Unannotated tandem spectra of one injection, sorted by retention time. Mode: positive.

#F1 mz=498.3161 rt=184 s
70.0649 ... 15 / 163.0380 ... 32 / 173.0594 ... 93 / 189.1636 ... 14 / 275.1017 ... 41 / 289.1208 ... 21 / 290.1220 ... 16 / 371.2195 ... 30 / 381.2410 ... 52 / 423.2518 ... 68 / 424.2492 ... 16 / 480.3095 ... 19 / 481.2716 ... 83 / 498.3182 ... 100

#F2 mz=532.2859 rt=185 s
81.0336 ... 3 / 190.0492 ... 7 / 191.1820 ... 4 / 192.0641 ... 6 / 270.0752 ... 9 / 398.2328 ... 100 / 399.2371 ... 22 / 466.2598 ... 68 / 467.2641 ... 20 / 478.2581 ... 20 / 479.2597 ... 4 / 496.2702 ... 12 / 497.2746 ... 3 / 514.2792 ... 5

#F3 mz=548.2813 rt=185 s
133.0988 ... 11 / 163.0379 ... 12 / 189.1636 ... 10 / 286.0704 ... 15 / 380.2241 ... 29 / 386.2289 ... 12 / 398.2335 ... 66 / 399.2363 ... 15 / 476.2457 ... 32 / 494.2578 ... 21 / 512.2673 ... 41 / 513.2740 ... 19 / 530.2789 ... 100 / 531.2752 ... 24

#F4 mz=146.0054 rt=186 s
72.9374 ... 13 / 78.9979 ... 14 / 86.0042 ... 46 / 86.9928 ... 53 / 87.9981 ... 13 / 90.9464 ... 38 / 95.0093 ... 100 / 95.9953 ... 26 / 97.0031 ... 33 / 108.9582 ... 41 / 120.9613 ... 11 / 125.9603 ... 18 / 134.9199 ... 27 / 136.9155 ... 12

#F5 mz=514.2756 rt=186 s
189.1632 ... 13 / 192.0646 ... 14 / 216.0644 ... 43 / 244.0594 ... 48 / 262.0697 ... 16 / 270.0750 ... 17 / 308.0774 ... 47 / 398.2336 ... 100 / 399.2381 ... 27 / 422.2328 ... 23 / 466.2607 ... 53 / 468.2433 ... 33 / 478.2586 ... 24 / 496.2345 ... 26

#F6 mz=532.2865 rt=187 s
81.0319 ... 13 / 216.0656 ... 20 / 244.0614 ... 37 / 270.0769 ... 13 / 308.0753 ... 35 / 398.1969 ... 9 / 398.2336 ... 100 / 399.2303 ... 32 / 466.2608 ... 77 / 467.2699 ... 12 / 478.2633 ... 37 / 479.2597 ... 11 / 496.2695 ... 31 / 498.2518 ... 17

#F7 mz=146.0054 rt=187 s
70.9561 ... 21 / 72.9318 ... 16 / 74.9257 ... 17 / 77.9860 ... 26 / 78.9626 ... 21 / 86.0023 ... 39 / 86.9932 ... 90 / 87.9935 ... 19 / 95.0095 ... 100 / 95.9985 ... 32 / 104.0126 ... 39 / 116.0106 ... 15 / 118.9060 ... 18 / 134.9195 ... 56

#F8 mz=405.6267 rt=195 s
79.0203 ... 100 / 137.1392 ... 14 / 152.9892 ... 15 / 175.0446 ... 14 / 179.0298 ... 20 / 203.0158 ... 16 / 264.1018 ... 14 / 271.0358 ... 23 / 272.0493 ... 30 / 320.0452 ... 23 / 322.0536 ... 16 / 337.0878 ... 21 / 388.1051 ... 17 / 390.1413 ... 26

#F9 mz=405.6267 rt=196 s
79.0213 ... 100 / 80.0278 ... 24 / 105.0715 ... 21 / 109.0996 ... 32 / 135.1200 ... 31 / 140.0031 ... 22 / 173.1342 ... 35 / 179.0389 ... 31 / 189.1699 ... 23 / 264.1108 ... 25 / 268.0197 ... 20 / 282.0408 ... 29 / 285.1080 ... 23 / 308.0568 ... 20

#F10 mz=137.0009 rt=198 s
76.9955 ... 6 / 77.9870 ... 11 / 86.0024 ... 33 / 86.9940 ... 79 / 87.0142 ... 4 / 87.9939 ... 4 / 95.0089 ... 100 / 95.9988 ... 63 / 97.0023 ... 17 / 104.0147 ... 38 / 116.0047 ... 25 / 116.9951 ... 5 / 118.9496 ... 6 / 125.0134 ... 15

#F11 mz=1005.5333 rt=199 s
79.0208 ... 55 / 83.0462 ... 20 / 85.0278 ... 52 / 111.0439 ... 23 / 129.0539 ... 100 / 137.1335 ... 19 / 141.0179 ... 68 / 147.0643 ... 55 / 159.0285 ... 21 / 163.0605 ... 54 / 309.1187 ... 29 / 407.3664 ... 32 / 425.3788 ... 89 / 514.2479 ... 29

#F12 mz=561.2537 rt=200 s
121.0985 ... 25 / 133.1028 ... 25 / 173.1331 ... 16 / 189.0016 ... 18 / 216.0669 ... 24 / 274.0666 ... 18 / 279.0383 ... 32 / 280.0417 ... 18 / 466.2257 ... 79 / 481.0865 ... 100 / 485.1947 ... 16 / 528.2626 ... 23 / 541.1096 ... 18 / 559.1230 ... 29

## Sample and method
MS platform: Maxis II HD Bruker q-TOF
Run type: standard
Data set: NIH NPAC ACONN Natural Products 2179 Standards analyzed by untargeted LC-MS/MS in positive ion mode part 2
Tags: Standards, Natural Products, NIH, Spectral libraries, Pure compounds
